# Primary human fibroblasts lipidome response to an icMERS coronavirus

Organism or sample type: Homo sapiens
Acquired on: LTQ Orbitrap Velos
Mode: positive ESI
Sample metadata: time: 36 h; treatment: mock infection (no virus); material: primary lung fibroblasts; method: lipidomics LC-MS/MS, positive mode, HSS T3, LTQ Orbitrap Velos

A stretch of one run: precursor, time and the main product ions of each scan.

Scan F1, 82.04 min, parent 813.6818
{183.9767,100; 795.7322,23; 754.6938,6; 728.4968,4; 753.6301,3; 755.5696,3; 689.8098,2; 794.6888,2; 796.8186,2}

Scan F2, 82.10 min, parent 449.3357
{431.3274,100; 141.0192,63; 291.2290,63; 290.1318,61; 142.0729,41; 391.2490,35; 289.1140,28; 309.1789,23; 389.4672,21; 308.2577,19; 85.1163,18; 143.0805,16; 99.0804,15; 307.3277,14}

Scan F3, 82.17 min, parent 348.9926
{288.9839,100; 142.9505,50; 112.0753,47; 177.0859,45; 301.3305,42; 226.9609,37}

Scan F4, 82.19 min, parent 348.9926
{331.3859,100; 289.2361,31; 195.1738,22; 340.6626,21; 321.3536,17; 307.2114,15; 178.9620,11; 163.0874,10; 313.2129,10; 293.0085,10; 253.2249,9; 145.0978,9; 261.2557,9; 303.1924,9}

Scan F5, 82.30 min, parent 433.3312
{98.9839,100; 149.0235,49; 210.9500,15; 208.9533,11; 294.0905,5; 179.0255,5; 266.9358,4; 160.9275,4; 426.3842,4; 421.3458,4; 120.9616,4; 119.8488,3; 115.9832,3; 95.0176,3}

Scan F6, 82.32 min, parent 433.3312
{289.0592,100; 275.1190,84; 141.0600,84; 415.3459,79; 320.9603,78; 416.3833,75; 323.0138,71; 127.0356,62; 293.1926,47; 85.0257,43; 373.0803,29; 375.3410,27; 307.1677,26; 405.4260,20}

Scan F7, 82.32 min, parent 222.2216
{222.2217,100; 164.9578,6; 162.9252,4; 180.0683,2; 204.1378,2; 162.0585,1; 161.9279,1; 138.0220,1; 205.9740,1; 120.0113,1}

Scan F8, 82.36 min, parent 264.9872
{222.9771,100; 264.9872,73; 223.9783,66; 224.9790,26; 221.9930,8; 207.0037,3; 247.9720,3}

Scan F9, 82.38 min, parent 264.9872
{133.0441,100; 132.1566,81; 205.1976,31; 181.0113,24; 206.9801,21; 223.0428,21; 219.1067,18; 246.2715,16; 134.1568,16; 149.0553,14; 229.2629,12; 166.2027,12; 248.2578,10; 151.0540,9}

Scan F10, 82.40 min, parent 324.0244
{264.0734,100; 265.0111,93; 306.3304,53; 266.0695,33; 305.3386,23; 307.2513,22; 180.0872,10; 278.2518,10; 209.0935,9; 282.2670,8; 220.2486,7; 279.7358,7; 263.1156,6; 304.2719,5}

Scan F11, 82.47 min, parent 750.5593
{626.6982,100; 732.7354,81; 184.0645,43; 390.3475,38; 733.8183,32; 364.3040,26; 627.7790,23; 690.8328,19; 665.6567,17; 608.6572,16; 706.0937,15; 387.4270,15; 185.0264,14; 361.3607,13}

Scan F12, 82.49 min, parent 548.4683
{475.4269,100; 489.3632,58; 530.5360,58; 531.5854,55; 540.2591,53; 488.1806,31; 490.3244,23; 463.4439,21; 305.1697,15; 503.6648,13; 306.1988,12; 379.1203,10; 263.9450,10; 460.5370,10}

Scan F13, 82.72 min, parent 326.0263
{265.9801,100; 266.9725,46; 308.2415,30; 307.2865,9; 309.3095,8; 265.0214,7; 280.3467,6; 183.0681,6; 290.2287,6; 291.3057,5; 268.1625,4; 137.0866,3; 263.1463,3; 139.1299,3}

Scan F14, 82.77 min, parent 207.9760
{208.2059,100; 208.1697,45; 207.9763,21; 207.1824,5; 207.1982,4; 208.1354,3; 208.0958,2; 206.9754,2; 207.1470,1; 208.2556,1; 207.1048,1; 207.1640,1; 208.2460,1; 208.0740,1}

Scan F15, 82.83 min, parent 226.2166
{166.0842,100; 86.1180,54; 208.1530,49; 141.1278,28; 140.1626,25; 167.1091,22; 100.0911,20; 180.1313,19; 184.9814,16; 209.2072,14; 181.0510,14; 155.1952,11; 169.2174,11; 184.1244,10}

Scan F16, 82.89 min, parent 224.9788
{178.9911,100; 207.1084,53; 183.9779,17; 183.1559,13; 165.1393,13; 123.0598,13; 208.1005,12; 182.0455,10; 189.2048,10; 167.1104,7; 140.0543,6; 168.1903,5; 197.1527,5; 122.0512,4}

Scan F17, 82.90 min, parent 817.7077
{184.0734,100; 185.0769,17; 124.9998,10; 186.0778,6; 98.9837,2}

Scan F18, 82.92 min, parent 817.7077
{184.0050,100; 799.7963,34; 184.9969,24; 186.0571,12; 758.6529,4; 757.8691,4; 800.8179,3; 685.4409,2; 740.7856,2; 686.5381,2}

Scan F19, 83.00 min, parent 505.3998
{487.3956,100; 445.3571,42; 447.2775,25; 496.1269,22; 488.4699,19; 442.2733,13; 437.2016,10; 283.0896,9; 496.9276,9; 275.2363,7; 469.4769,6; 420.2283,6; 293.1306,6; 459.5475,6}

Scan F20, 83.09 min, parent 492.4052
{447.4362,100; 474.4555,41; 434.3488,24; 475.4606,23; 432.3575,18; 457.4657,13; 449.8948,11; 270.2883,11; 418.3987,10; 433.2419,10; 435.3705,6; 404.4638,6; 460.3653,6; 446.3146,6}

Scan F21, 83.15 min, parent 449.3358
{431.4333,100; 291.2133,64; 290.3136,36; 141.0721,35; 391.3227,35; 142.1223,31; 432.3402,16; 389.2917,16; 390.4311,14; 363.3549,11; 309.2641,10; 308.2697,10; 99.0647,10; 406.4126,9}

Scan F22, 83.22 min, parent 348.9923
{288.9829,100; 229.1805,29; 214.1432,27; 175.8181,25; 304.0070,25; 209.1980,25}

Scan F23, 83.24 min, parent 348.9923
{331.2977,100; 233.1555,22; 289.1566,21; 231.1920,20; 313.3785,19; 291.0601,17; 261.2133,17; 307.2601,15; 203.2038,14; 340.9942,12; 86.1100,11; 332.2197,10; 284.2154,9; 265.1361,9}

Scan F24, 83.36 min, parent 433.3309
{275.1078,100; 320.9291,91; 141.0258,73; 289.2309,67; 127.0076,63; 415.3044,58; 416.3831,52; 322.9380,49; 375.1925,37; 307.2453,35; 85.0807,30; 373.1878,29; 293.1878,27; 148.9297,20}

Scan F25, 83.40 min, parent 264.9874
{222.9770,100; 264.9871,72; 223.9783,67; 224.9790,25; 221.9930,8; 247.9722,3; 207.0031,2}

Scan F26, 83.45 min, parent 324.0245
{264.0602,100; 264.9680,82; 306.1646,44; 305.3152,22; 266.0702,18; 280.8956,12; 180.0588,11; 307.3041,11; 227.1790,7; 282.1493,6; 203.1521,5; 278.1484,5; 109.0199,5; 296.2688,4}

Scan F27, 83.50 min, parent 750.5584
{184.0733,100; 185.0768,29; 186.0775,12; 106.1380,5; 442.2935,5; 335.7546,4; 240.0923,4; 108.0331,4; 460.8286,4; 92.8661,4; 102.8906,4; 302.8060,4}

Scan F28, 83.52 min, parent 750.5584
{626.7388,100; 183.9615,80; 390.3268,59; 732.4145,35; 364.3961,34; 387.3642,30; 184.9185,20; 690.2855,17; 627.7181,17; 609.7137,14; 716.0136,12; 692.2098,12; 392.4021,11; 549.5548,11}

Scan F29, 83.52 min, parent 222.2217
{222.2216,100; 164.9577,8; 162.9249,4; 180.0687,2; 204.1378,1; 138.0217,1; 161.9288,1; 180.1010,1; 162.0591,1; 182.9682,1; 205.9728,1}

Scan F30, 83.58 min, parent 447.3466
{289.0840,100; 141.0238,70; 307.1613,33; 85.0782,21; 99.0417,17; 148.9458,5; 429.3385,2; 431.1510,2}

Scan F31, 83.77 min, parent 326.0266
{266.0554,100; 267.0196,39; 308.3579,22; 307.2872,17; 268.1882,5; 289.3336,4; 265.1244,4; 280.2937,4; 270.1837,4; 285.1102,4; 284.1002,3; 210.1982,3; 183.1847,3; 200.0542,3}

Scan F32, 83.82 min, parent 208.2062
{208.2059,100; 208.1696,46; 207.9763,22; 207.1968,3; 208.0975,2; 208.1356,2; 207.1807,1; 208.1207,1; 208.2462,1; 208.2549,1; 208.2642,1; 208.2365,1; 208.0739,1; 208.0464,1}

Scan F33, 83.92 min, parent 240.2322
{180.1476,100; 181.0852,99; 182.0676,89; 86.1061,73; 222.1757,57; 223.2284,24; 168.2078,24; 154.1762,23; 197.9982,23; 179.0952,18; 196.1383,14; 137.1128,14; 206.7573,14; 212.1203,14}

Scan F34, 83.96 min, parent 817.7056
{183.9635,100; 799.8470,27; 185.0682,22; 758.6407,7; 186.0004,6; 800.6555,4; 757.6974,4; 732.5433,3; 574.6260,2}

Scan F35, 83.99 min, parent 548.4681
{475.3826,100; 531.4741,61; 530.4688,60; 489.3276,34; 539.8105,30; 490.3820,28; 305.1697,20; 461.3396,15; 487.7382,13; 502.7513,12; 540.5499,12; 505.2809,12; 417.3456,10; 522.1439,10}

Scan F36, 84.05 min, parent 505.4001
{487.4928,100; 447.3365,25; 445.3470,25; 488.4750,22; 420.2355,9; 497.2154,9; 421.2992,8; 462.6754,6; 427.2550,6; 291.3084,5; 339.4103,4; 235.2771,4; 317.1463,4; 470.3796,4}

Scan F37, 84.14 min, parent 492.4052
{447.4040,100; 474.4453,42; 270.2577,38; 475.4259,25; 432.4114,23; 433.3116,16; 434.2643,10; 431.5151,9; 405.1986,9; 410.3894,6; 451.3839,6; 343.3252,5; 212.1026,5; 407.3022,4}

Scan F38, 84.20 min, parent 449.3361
{431.3497,100; 142.0499,65; 291.1561,61; 141.0940,49; 290.1435,43; 391.2378,35; 289.0188,33; 432.2581,29; 309.2553,27; 389.2226,26; 308.2695,24; 99.1029,18; 390.3878,17; 433.2342,16}

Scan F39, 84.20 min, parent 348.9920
{288.9844,100; 195.1673,53; 346.3096,43; 181.0488,42; 267.2791,38; 146.8087,36}

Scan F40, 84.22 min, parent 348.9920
{331.3114,100; 291.0765,32; 332.1352,32; 289.1270,28; 321.3658,22; 288.2666,18; 322.2524,18; 205.1078,15; 295.1991,14; 307.0633,13; 169.1995,12; 233.1029,12; 313.3271,12; 85.0667,11}

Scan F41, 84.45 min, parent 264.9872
{222.9769,100; 264.9870,75; 223.9782,68; 224.9790,27; 221.9928,7; 207.0030,2}

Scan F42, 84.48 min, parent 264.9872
{247.2301,100; 132.0092,56; 133.0786,55; 246.2191,18; 149.1691,12; 151.0485,10; 207.0055,9; 248.1702,8; 205.0267,8; 208.0904,8; 222.2117,7; 209.0569,6; 219.2057,6; 181.0340,6}

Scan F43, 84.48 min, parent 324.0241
{264.9872,100; 264.0031,42; 222.9768,18}

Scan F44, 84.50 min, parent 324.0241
{264.9857,100; 263.9168,75; 306.2254,46; 305.3356,27; 265.9926,20; 307.2738,13; 281.3315,11; 282.1277,11; 277.2610,10; 283.0621,9; 137.0469,8; 169.0710,8; 179.9730,7; 168.1559,7}

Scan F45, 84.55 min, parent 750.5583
{184.0732,100; 185.0769,24; 186.0773,10; 369.9248,5; 394.9204,5; 307.7056,4; 296.7394,4; 92.0970,4; 450.1522,4; 230.1209,4}

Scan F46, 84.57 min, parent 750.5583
{626.6245,100; 184.0431,82; 732.8234,56; 390.3068,42; 364.2984,39; 387.4594,33; 733.8139,17; 361.3737,16; 715.7399,15; 185.0462,15; 720.5568,15; 691.9796,14; 392.6826,13; 692.7543,12}

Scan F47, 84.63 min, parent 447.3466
{289.1138,100; 141.0730,78; 307.1823,34; 85.0416,20; 99.0567,17; 148.9546,6; 431.2468,3; 287.7445,2}

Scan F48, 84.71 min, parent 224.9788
{179.0721,100; 207.2021,82; 165.1981,26; 189.1160,24; 183.1449,23; 208.2333,17; 184.1210,16; 206.2618,13; 197.1849,11; 153.1936,8; 161.0999,8; 147.0700,6; 163.0136,5; 182.0821,5}

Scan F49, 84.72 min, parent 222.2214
{222.2216,100; 164.9577,9; 162.9250,4; 180.0687,2; 204.1382,1; 162.0589,1; 138.0220,1; 161.9288,1; 180.1748,1}

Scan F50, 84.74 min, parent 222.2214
{180.1306,100; 162.0897,67; 162.9590,54; 181.0353,48; 182.0478,35; 204.0634,28; 205.2114,18; 165.0504,17; 195.0409,14; 194.0816,14; 164.1082,13; 139.1427,9; 143.9966,7; 134.0872,6}

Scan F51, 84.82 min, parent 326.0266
{266.0610,100; 267.0930,41; 308.2253,31; 309.1791,13; 284.2640,8; 265.2588,8; 269.2427,5; 268.1308,4; 290.2460,4; 289.3064,4; 212.1714,4; 285.3309,3; 251.1341,3; 196.1690,2}

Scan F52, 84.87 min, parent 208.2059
{208.2060,100; 208.1698,44; 207.9765,20; 207.1972,3; 208.1355,2; 208.0983,2; 207.1813,2; 208.1209,1; 208.2374,1; 208.2554,1; 208.2455,1; 208.0740,1; 208.2637,1}

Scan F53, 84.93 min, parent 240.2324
{181.0201,100; 180.0005,64; 86.0921,59; 181.9976,50; 100.1115,46; 222.1942,44; 223.2462,19; 194.1611,16; 155.1946,15; 154.1870,14; 198.1487,12; 141.1163,12; 183.0284,10; 152.0499,10}

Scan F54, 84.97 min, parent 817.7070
{183.9568,100; 799.7203,27; 185.0432,24; 185.9787,8; 757.7137,7; 800.7075,5; 758.6108,4; 733.1047,2; 771.8181,2; 685.7764,2}

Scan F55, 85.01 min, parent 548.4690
{475.4961,100; 530.5272,74; 531.5013,59; 539.9658,47; 489.3192,29; 490.3134,19; 306.2599,15; 512.5989,15; 488.5074,13; 383.3182,11; 305.2889,11; 253.1389,11; 487.7455,10; 270.3327,9}

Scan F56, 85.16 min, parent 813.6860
{183.9611,100; 795.7947,27; 754.6946,10; 753.6889,8; 728.6487,5; 796.7756,3; 729.7207,2; 794.8344,2; 559.4968,2; 755.6089,2}

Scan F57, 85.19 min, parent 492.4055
{447.4859,100; 474.4610,76; 475.4959,54; 484.2616,22; 433.5013,22; 432.4229,18; 434.3673,17; 418.8530,16; 429.2411,15; 446.7654,13; 199.1766,13; 407.0191,10; 457.2342,9; 404.2930,7}

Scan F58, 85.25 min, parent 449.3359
{431.4371,100; 291.1705,84; 290.0805,58; 391.1784,36; 308.1574,35; 142.0752,35; 141.0725,32; 432.3806,30; 309.1954,27; 389.2965,23; 413.3840,17; 86.0425,14; 143.0336,11; 433.2735,11}

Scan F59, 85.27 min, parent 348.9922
{288.9834,100; 287.3228,30; 170.0850,29; 123.8295,28; 216.1055,28; 339.4104,27; 92.9886,24; 192.1875,23; 203.0760,23; 247.2298,22}

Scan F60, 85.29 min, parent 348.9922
{331.3145,100; 289.2458,34; 332.2668,31; 307.1986,28; 139.1504,17; 340.7727,16; 290.9989,13; 330.3356,13; 273.2437,12; 86.0221,11; 233.0571,11; 195.2444,10; 148.9998,9; 266.9521,9}

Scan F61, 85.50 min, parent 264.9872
{222.9771,100; 264.9873,74; 223.9784,71; 224.9792,26; 221.9930,7; 247.9733,2}

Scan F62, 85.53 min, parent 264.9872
{247.2406,100; 133.0592,74; 132.0424,57; 219.2284,18; 149.0443,16; 181.0585,14; 221.1192,14; 194.0681,13; 205.1323,13; 151.0438,13; 223.1125,11; 160.1003,11; 229.1955,11; 134.1568,11}

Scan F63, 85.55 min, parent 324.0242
{265.0081,100; 264.0298,94; 306.3448,47; 307.2683,34; 266.1397,24; 305.2701,20; 289.2504,15; 180.0620,12; 263.2794,11; 179.0327,10; 164.0841,10; 282.1841,9; 239.1642,8; 194.2434,8}

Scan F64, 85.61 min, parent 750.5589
{626.5880,100; 184.0024,68; 390.3411,67; 732.6563,67; 733.7104,39; 364.3500,25; 692.7422,19; 691.5428,18; 185.0780,18; 511.4087,16; 663.6314,15; 705.8788,14; 493.4457,14; 387.2618,13}

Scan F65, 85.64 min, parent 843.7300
{183.9719,100; 825.9017,45; 784.7421,12; 783.9429,10; 785.7830,9; 781.9911,5; 758.8320,4; 186.1809,2; 775.7070,2; 581.6985,2}

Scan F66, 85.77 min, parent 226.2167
{166.1553,100; 208.1755,69; 100.1023,32; 141.1548,30; 155.1444,28; 181.0902,23; 167.2164,19; 180.1559,18; 168.1425,15; 123.1396,15; 209.1716,13; 185.0793,13; 140.1711,12; 184.1551,8}

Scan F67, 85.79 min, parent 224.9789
{179.0356,100; 207.1996,73; 183.1011,25; 184.0792,18; 140.0735,18; 167.1108,15; 182.1628,14; 208.0199,13; 164.9781,12; 151.0576,7; 99.0935,7; 149.1304,5; 163.0582,4; 166.0493,4}

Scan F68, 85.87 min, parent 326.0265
{266.0465,100; 267.1028,40; 265.3302,20; 308.2473,17; 309.2791,10; 307.2975,6; 213.1312,4; 284.3147,4; 280.2615,4; 268.0683,4; 281.1619,3; 269.2520,3; 289.2824,2; 254.3108,2}

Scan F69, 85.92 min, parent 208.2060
{208.2059,100; 166.1585,1}

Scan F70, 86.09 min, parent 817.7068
{183.9536,100; 799.8023,34; 184.9749,20; 758.6017,8; 186.0710,6; 800.7660,5; 757.6809,4; 775.2568,3; 743.6301,3; 759.6873,2}

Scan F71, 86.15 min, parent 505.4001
{487.4644,100; 488.6767,49; 445.4084,45; 447.2674,26; 417.4173,14; 462.2570,13; 470.4610,13; 283.2754,12; 446.3522,9; 420.2829,8; 496.1920,7; 386.4752,7; 471.3680,6; 303.2529,6}

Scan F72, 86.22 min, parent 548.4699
{531.4853,100; 475.5253,88; 530.4821,80; 489.3692,46; 539.7510,40; 490.5428,28; 540.5295,27; 460.6745,23; 474.4642,16; 417.4160,14; 504.2961,13; 487.9180,12; 193.0824,12; 467.2419,12}

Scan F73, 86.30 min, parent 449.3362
{431.5151,100; 290.2955,88; 291.2242,76; 391.2712,62; 309.3548,43; 99.1166,40; 389.3773,38; 432.4276,35; 308.3194,30; 85.0270,24; 433.2299,19; 413.4258,14; 390.1964,13; 399.6870,12}

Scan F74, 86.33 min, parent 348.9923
{288.9836,100; 118.1244,33; 174.0843,30; 302.8587,28; 229.0214,26; 274.0280,25; 321.6540,25; 113.0187,24; 294.2148,23; 246.8056,22; 115.9058,19}

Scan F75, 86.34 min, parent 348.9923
{291.2409,100; 289.0868,98; 179.1516,46; 314.3033,43; 340.8924,37; 195.1668,33; 346.3805,28; 162.1670,26; 152.1128,24; 288.2055,22; 97.0167,20; 278.2149,19; 306.1593,19; 238.2280,14}

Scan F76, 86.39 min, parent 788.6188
{184.0152,100; 771.5536,7; 770.6812,7; 185.1025,3; 524.4010,3; 753.5322,2; 744.8304,2; 618.9250,2}

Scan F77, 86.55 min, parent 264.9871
{222.9769,100; 264.9869,75; 223.9781,70; 224.9788,26; 221.9928,8; 247.9728,2; 207.0029,2}

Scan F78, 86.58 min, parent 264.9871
{247.2256,100; 133.0709,77; 132.0861,57; 205.0321,46; 223.0168,23; 246.2317,22; 137.1166,19; 237.2422,19; 229.1506,19; 123.1130,18; 149.0397,18; 134.1237,14; 222.2162,11; 207.1406,11}

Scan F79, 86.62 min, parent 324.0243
{265.0641,100; 264.1418,80; 306.2777,68; 266.0081,28; 180.0806,22; 307.3201,15; 280.1295,15; 273.3045,11; 305.3230,10; 179.0870,8; 261.2673,7; 178.1074,7; 181.1220,7; 297.1664,6}

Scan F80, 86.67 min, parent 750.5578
{626.7347,100; 732.7462,38; 184.1042,36; 364.3723,24; 390.3582,21; 691.3793,15; 665.2036,15; 361.3679,13; 387.3373,13; 184.9874,12; 707.5739,9; 705.8215,8; 714.7270,8; 468.5032,7}

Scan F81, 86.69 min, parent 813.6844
{184.0262,100; 795.8813,35; 754.7045,16; 755.6510,9; 753.7773,6; 630.6168,4; 729.5876,4; 689.7746,4; 184.8667,3; 796.5143,3; 683.2276,3; 571.5767,3; 728.5515,3; 771.9025,2}

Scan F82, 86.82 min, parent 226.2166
{166.1312,100; 86.0976,93; 208.1501,77; 141.0534,31; 180.0139,23; 167.1956,19; 155.0685,15; 209.2206,14; 140.1110,14; 150.1708,12; 194.2159,11; 185.0833,10; 184.2187,10; 123.0335,10}

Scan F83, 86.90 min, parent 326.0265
{266.9893,100; 266.0055,41; 224.9789,36; 223.9781,6; 222.9939,3}

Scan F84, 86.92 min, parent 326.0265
{266.0261,100; 267.0826,43; 308.2998,34; 309.3182,19; 268.1747,8; 127.1046,6; 291.3428,6; 232.9655,4; 282.0515,4; 181.9745,4; 284.3106,3; 289.3480,3; 183.1387,3; 264.8173,3}

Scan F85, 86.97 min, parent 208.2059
{208.2059,100; 166.1589,1}

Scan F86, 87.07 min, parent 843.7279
{183.9913,100; 825.8848,38; 785.6692,10; 784.5931,7; 783.6324,5; 755.9355,5; 800.4184,4; 697.9904,4; 758.6690,3; 826.6106,3; 587.4852,3}

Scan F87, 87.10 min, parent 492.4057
{474.4058,100; 447.3995,59; 475.4808,38; 433.3281,31; 434.3899,29; 407.0490,24; 457.3939,20; 270.2158,20; 432.3971,18; 431.7598,16; 404.3661,16; 405.2446,15; 436.9601,13; 486.3141,12}

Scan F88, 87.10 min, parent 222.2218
{222.2216,100; 164.9577,11; 162.9247,3; 180.0688,2; 204.1384,1; 138.0217,1; 106.9041,1; 120.0110,1; 161.9282,1; 182.9688,1; 162.0582,1; 119.9181,1}

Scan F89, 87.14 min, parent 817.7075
{184.0134,100; 799.8136,41; 185.0384,27; 186.1862,8; 758.7333,7; 759.7435,4; 757.6588,4; 627.1974,3}

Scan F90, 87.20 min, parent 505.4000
{487.5210,100; 488.4820,40; 447.4055,38; 445.3746,26; 417.6787,23; 496.7941,22; 421.1966,13; 446.1095,13; 399.2369,11; 469.4131,11; 463.5540,11; 431.5063,10; 470.5067,10; 489.5177,10}

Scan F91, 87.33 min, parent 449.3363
{431.3687,100; 291.1525,81; 142.1600,67; 141.1457,63; 290.1389,55; 391.2341,49; 432.2856,39; 389.3008,33; 85.0696,25; 309.2879,24; 86.0888,16; 390.3183,14; 289.1452,13; 308.3676,13}
